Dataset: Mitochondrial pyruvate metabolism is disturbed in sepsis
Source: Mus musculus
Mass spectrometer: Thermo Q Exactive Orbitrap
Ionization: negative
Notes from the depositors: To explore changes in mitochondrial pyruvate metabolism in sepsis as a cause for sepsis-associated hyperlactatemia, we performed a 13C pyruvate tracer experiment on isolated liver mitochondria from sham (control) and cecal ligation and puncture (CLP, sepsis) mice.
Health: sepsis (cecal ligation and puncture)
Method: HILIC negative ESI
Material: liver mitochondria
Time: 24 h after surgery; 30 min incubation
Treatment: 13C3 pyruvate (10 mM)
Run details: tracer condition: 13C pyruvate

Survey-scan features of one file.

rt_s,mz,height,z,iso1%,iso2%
1057,87.045,1.9e7,-,-,-
1060,129.056,1.9e7,-,-,-
1063,87.045,1.9e7,-,-,-
1065,129.056,1.9e7,-,-,-
1068,87.045,2.0e7,-,-,-
1068,212.075,1.9e7,-,-,-
1070,115.921,2.1e7,-,-,-
1075,87.045,1.9e7,-,-,-
1079,87.045,1.8e7,-,-,-
1083,87.045,1.9e7,-,-,-
1087,141.017,1.7e7,-,-,-
1087,115.921,2.8e7,-,-,-
1088,116.928,1.6e7,-,-,-
1093,87.045,1.7e7,-,-,-
1098,87.045,2.0e7,-,-,-
1100,87.045,1.8e7,-,-,-
1104,87.045,1.9e7,-,-,-
1106,141.017,1.7e7,-,-,-
1112,87.045,1.9e7,-,-,-
1119,87.045,1.9e7,-,-,-
1121,87.045,1.9e7,-,-,-
1124,141.017,1.7e7,-,-,-
1129,87.045,1.9e7,-,-,-
1131,212.075,1.7e7,-,-,-
1131,141.017,1.7e7,-,-,-
1136,87.045,1.9e7,-,-,-
1140,87.045,1.9e7,-,-,-
1141,87.045,1.9e7,-,-,-
1141,141.017,1.6e7,-,-,-
1149,87.045,1.9e7,-,-,-
1151,87.045,2.0e7,-,-,-
1152,115.921,2.2e7,-,-,-
1162,87.045,2.0e7,-,-,-
1164,115.921,2.6e7,-,-,-
1167,87.045,1.9e7,-,-,-
1171,87.045,2.0e7,-,-,-
1172,115.921,2.7e7,-,-,-
1178,212.075,1.7e7,-,-,-
1182,115.921,2.3e7,-,-,-
1183,87.045,1.8e7,-,-,-
1186,87.045,2.1e7,-,-,-
1189,87.045,2.1e7,-,-,-
1189,212.075,1.7e7,-,-,-
1193,115.921,2.6e7,-,-,-
1193,87.045,2.1e7,-,-,-
1201,87.045,2.2e7,-,-,-
1207,87.045,2.2e7,-,-,-
1209,115.921,2.3e7,-,-,-
1215,87.045,2.3e7,-,-,-
1215,212.075,1.7e7,-,-,-
1216,115.921,2.2e7,-,-,-
1220,87.045,2.3e7,-,-,-
1220,212.075,1.7e7,-,-,-
1233,87.045,2.3e7,-,-,-
1233,159.103,3.7e7,-,-,-
1238,87.045,2.4e7,-,-,-
1241,159.103,8.4e7,-,-,-
1242,212.075,1.8e7,-,-,-
1243,115.921,2.3e7,-,-,-
1244,159.103,1.0e8,-,-,-
1244,87.045,2.5e7,-,-,-
1248,159.103,1.2e8,1,9,1
1248,87.045,2.7e7,-,-,-
1248,212.075,1.9e7,-,-,-
1253,87.045,2.6e7,-,-,-
1253,212.075,1.7e7,-,-,-
1257,115.921,2.5e7,-,-,-
1262,87.045,2.5e7,-,-,-
1264,115.921,2.3e7,-,-,-
1267,115.921,2.6e7,-,-,-
1270,159.103,3.6e7,-,-,-
1271,87.045,2.4e7,-,-,-
1273,87.045,2.3e7,-,-,-
1274,115.921,2.5e7,-,-,-
1277,115.921,2.9e7,-,-,-
1277,157.087,2.3e7,-,-,-
1280,157.087,2.8e7,1,9,-
1281,115.921,3.0e7,-,-,-
1281,87.045,2.3e7,-,-,-
1285,157.087,2.8e7,-,-,-
1285,115.921,2.8e7,-,-,-
1287,87.045,2.4e7,-,-,-
1289,159.103,2.2e7,-,-,-
1300,87.045,2.5e7,-,-,-
1301,115.921,2.6e7,-,-,-
1304,212.129,3.1e7,-,-,-
1315,87.045,2.2e7,-,-,-
1326,115.921,2.1e7,-,-,-
1331,115.921,2.6e7,-,-,-
1331,212.075,2.0e7,-,-,-
1332,87.045,2.2e7,-,-,-
1334,300.253,3.9e7,1,18,1
1337,159.103,1.8e7,-,-,-
1342,115.921,2.7e7,-,-,-
1342,212.075,2.1e7,-,-,-
1342,159.103,1.9e7,-,-,-
1346,115.921,2.2e7,-,-,-
1347,115.921,2.8e7,-,-,-
1351,212.075,2.1e7,-,-,-
1353,159.103,1.7e7,-,-,-
